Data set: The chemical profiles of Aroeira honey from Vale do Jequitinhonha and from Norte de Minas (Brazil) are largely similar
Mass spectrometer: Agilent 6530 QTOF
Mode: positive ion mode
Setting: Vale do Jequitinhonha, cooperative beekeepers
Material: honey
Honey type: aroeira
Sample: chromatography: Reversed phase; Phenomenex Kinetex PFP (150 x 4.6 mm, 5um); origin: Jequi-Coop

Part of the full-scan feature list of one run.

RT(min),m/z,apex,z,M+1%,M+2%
1.17,122.097,3.3e3,-,-,-
1.17,152.903,2.8e3,-,-,-
1.17,165.901,1.4e3,-,-,-
1.17,107.071,1.3e3,-,-,-
1.18,104.008,1.7e3,-,-,-
1.18,241.943,1.5e3,-,-,-
1.18,105.033,1.5e3,-,-,-
1.18,133.065,1.2e3,-,-,-
1.18,113.060,1.2e3,-,-,-
1.18,149.907,9.6e2,-,-,-
1.19,279.159,3.1e3,-,-,-
1.19,371.315,1.9e3,1,30,-
1.19,114.066,1.3e3,-,-,-
1.19,135.080,1.1e3,-,-,-
1.19,285.222,1.1e3,-,-,-
1.20,101.061,1.1e3,-,-,-
1.20,124.039,1.1e3,-,-,-
1.20,447.343,1.1e3,-,-,-
1.20,263.235,1.0e3,-,-,-
1.20,129.056,1.9e3,-,-,-
1.20,109.101,1.8e3,-,-,-
1.20,213.184,1.3e3,-,-,-
1.20,107.085,1.1e3,-,-,-
1.21,115.040,1.3e3,-,-,-
1.21,263.238,1.2e3,-,-,-
1.21,259.196,1.0e3,-,-,-
1.22,167.034,2.6e3,-,-,-
1.22,127.039,2.5e3,-,-,-
1.22,250.085,2.0e3,-,-,-
1.22,213.187,1.2e3,-,-,-
1.22,127.075,1.0e3,-,-,-
1.23,111.044,2.0e3,-,-,-
1.25,419.316,2.3e3,-,-,-
1.25,179.070,2.1e3,-,-,-
1.25,152.057,1.1e3,-,-,-
1.25,297.238,1.1e3,-,-,-
1.26,141.957,1.0e3,-,-,-
1.26,331.320,1.5e3,-,-,-
1.27,273.187,1.7e3,-,-,-
1.31,241.946,1.5e3,-,-,-
1.31,114.063,9.6e2,-,-,-
1.32,129.053,1.4e3,-,-,-
1.33,240.943,2.6e3,-,-,-
1.33,168.953,1.2e3,-,-,-
1.35,441.799,1.2e3,-,-,-
1.35,216.944,1.1e3,-,-,-
1.36,122.097,2.8e3,-,-,-
1.36,109.944,1.6e3,-,-,-
1.36,125.926,1.0e3,-,-,-
1.36,166.958,1.8e3,-,-,-
1.36,122.967,1.7e3,-,-,-
1.36,422.328,1.0e3,-,-,-
1.37,113.058,1.3e3,-,-,-
1.37,107.069,1.1e3,-,-,-
1.37,213.185,1.1e3,-,-,-
1.37,255.269,1.1e3,-,-,-
1.37,234.147,1.0e3,-,-,-
1.37,235.169,1.0e3,-,-,-
1.37,142.906,1.0e3,-,-,-
1.38,392.288,2.3e3,-,-,-
1.38,544.417,1.0e3,-,-,-
1.38,221.118,9.8e2,-,-,-
1.39,273.221,1.1e3,-,-,-
1.39,219.050,1.0e3,-,-,-
1.43,331.317,1.3e3,-,-,-
1.43,121.098,1.3e3,-,-,-
1.43,193.929,1.1e3,-,-,-
1.43,234.150,1.0e3,-,-,-
1.44,129.055,1.4e3,-,-,-
1.46,141.958,1.1e3,-,-,-
1.46,134.941,9.6e2,-,-,-
1.47,441.297,1.2e3,-,-,-
1.47,382.151,1.2e3,1,32,-
1.49,109.944,2.2e3,-,-,-
1.49,125.928,2.1e3,-,-,-
1.49,123.116,1.0e3,-,-,-
1.50,122.096,3.4e3,-,-,-
1.50,122.968,2.2e3,-,-,-
1.51,302.144,4.1e3,1,12,-
1.52,331.317,1.2e3,-,-,-
1.52,315.157,1.2e3,-,-,-
1.52,142.906,9.6e2,-,-,-
1.56,118.086,2.6e3,-,-,-
1.56,241.944,2.2e3,-,-,-
1.56,134.942,1.4e3,-,-,-
1.57,234.147,1.2e3,-,-,-
1.57,114.065,1.0e3,-,-,-
1.58,120.908,1.3e3,-,-,-
1.58,382.148,1.2e3,-,-,-
1.58,140.956,2.5e3,-,-,-
1.60,110.071,1.9e3,-,-,-
1.62,234.150,1.2e3,-,-,-
1.62,341.266,1.1e3,-,-,-
1.63,198.931,9.8e2,-,-,-
1.64,193.931,1.5e3,-,-,-
1.65,175.920,1.2e3,-,-,-
1.65,106.973,9.8e2,-,-,-
1.68,203.053,3.3e3,-,-,-
1.69,109.944,2.9e3,-,-,-
1.70,122.097,3.7e3,-,-,-
1.70,329.173,1.8e3,-,-,-
1.70,315.157,1.8e3,-,-,-
1.70,125.929,1.6e3,-,-,-
1.70,235.169,1.2e3,-,-,-
1.71,297.241,1.7e3,-,-,-
1.71,353.303,1.4e3,-,-,-
1.71,133.065,1.3e3,-,-,-
1.71,429.241,1.2e3,-,-,-
1.72,107.086,9.9e2,-,-,-
1.74,216.940,1.3e3,-,-,-
1.76,152.980,1.7e3,-,-,-
1.77,234.148,1.2e3,-,-,-
1.78,109.029,3.4e3,-,-,-
1.80,124.966,1.1e3,-,-,-
1.81,279.159,2.9e3,-,-,-
1.82,132.004,1.2e3,-,-,-
1.83,441.300,9.7e2,-,-,-
1.84,109.944,2.6e3,-,-,-
1.84,125.928,1.8e3,-,-,-
1.85,122.097,2.9e3,-,-,-
1.85,297.239,2.5e3,-,-,-
1.85,245.077,1.0e3,-,-,-
1.85,341.265,9.6e2,-,-,-
1.85,279.160,2.5e3,-,-,-
1.85,315.156,2.2e3,-,-,-
1.85,113.060,1.5e3,-,-,-
1.85,255.268,1.5e3,-,-,-
1.85,271.260,1.2e3,-,-,-
1.85,109.101,1.1e3,-,-,-
1.85,234.151,1.1e3,-,-,-
1.86,141.002,1.7e3,-,-,-
1.86,303.288,1.0e3,-,-,-
1.86,221.116,9.9e2,-,-,-
1.87,122.053,1.7e3,-,-,-
1.87,271.206,1.2e3,-,-,-
1.88,273.185,1.8e3,1,31,-
1.88,353.306,1.4e3,-,-,-
1.89,161.060,3.8e3,-,-,-
1.90,135.081,1.1e3,-,-,-
1.90,325.271,1.1e3,-,-,-
1.90,161.097,1.0e3,-,-,-
1.91,134.893,1.8e3,-,-,-
1.94,234.149,1.5e3,-,-,-
1.96,179.071,1.7e3,-,-,-
1.96,331.320,1.3e3,-,-,-
1.96,295.264,9.7e2,-,-,-
1.98,156.927,9.8e2,-,-,-
1.98,263.238,9.7e2,-,-,-
2.00,109.944,2.8e3,-,-,-
2.00,152.903,1.9e3,-,-,-
2.00,127.074,1.4e3,-,-,-
2.00,441.802,1.3e3,-,-,-
2.00,107.069,1.1e3,-,-,-
2.01,122.097,2.8e3,-,-,-
2.01,315.157,1.4e3,-,-,-
2.01,106.973,1.1e3,-,-,-
2.03,116.931,1.4e3,-,-,-
2.04,419.316,1.2e3,-,-,-
2.05,149.059,1.7e3,-,-,-
2.07,100.956,2.3e3,-,-,-
2.07,244.942,1.8e3,-,-,-
2.07,116.995,1.5e3,-,-,-
2.07,122.054,1.4e3,-,-,-
2.07,271.205,1.1e3,-,-,-
2.07,109.012,1.0e3,-,-,-
2.08,146.959,3.1e3,-,-,-
2.08,156.959,1.6e3,-,-,-
2.08,129.019,1.6e3,-,-,-
2.08,114.970,1.4e3,-,-,-
2.08,162.906,1.2e3,-,-,-
2.08,145.052,1.1e3,-,-,-
2.09,173.935,3.8e3,-,-,-
2.09,161.980,3.0e3,-,-,-
2.09,175.932,3.0e3,-,-,-
2.09,234.934,2.6e3,-,-,-
2.09,204.887,2.3e3,-,-,-
2.09,113.008,2.1e3,-,-,-
2.09,213.960,2.0e3,-,-,-
2.09,200.937,2.0e3,-,-,-
2.09,129.004,1.8e3,-,-,-
2.09,174.966,1.7e3,-,-,-
2.09,180.900,1.5e3,-,-,-
2.09,128.024,1.5e3,-,-,-
2.09,102.972,1.2e3,-,-,-
2.09,145.013,1.1e3,-,-,-
2.10,143.056,4.1e3,-,-,-
2.10,393.297,3.1e3,1,25,-
2.10,185.962,2.6e3,-,-,-
2.10,249.046,2.3e3,-,-,-
2.10,181.902,2.0e3,-,-,-
2.10,190.908,1.5e3,-,-,-
2.10,166.897,1.3e3,-,-,-
2.10,441.297,1.3e3,1,38,-
2.10,155.020,1.2e3,-,-,-
2.10,168.898,1.1e3,-,-,-
2.10,146.932,1.1e3,-,-,-
2.10,140.914,1.1e3,-,-,-
2.10,130.944,1.1e3,-,-,-
2.10,167.895,1.1e3,-,-,-
2.11,143.969,2.3e3,-,-,-
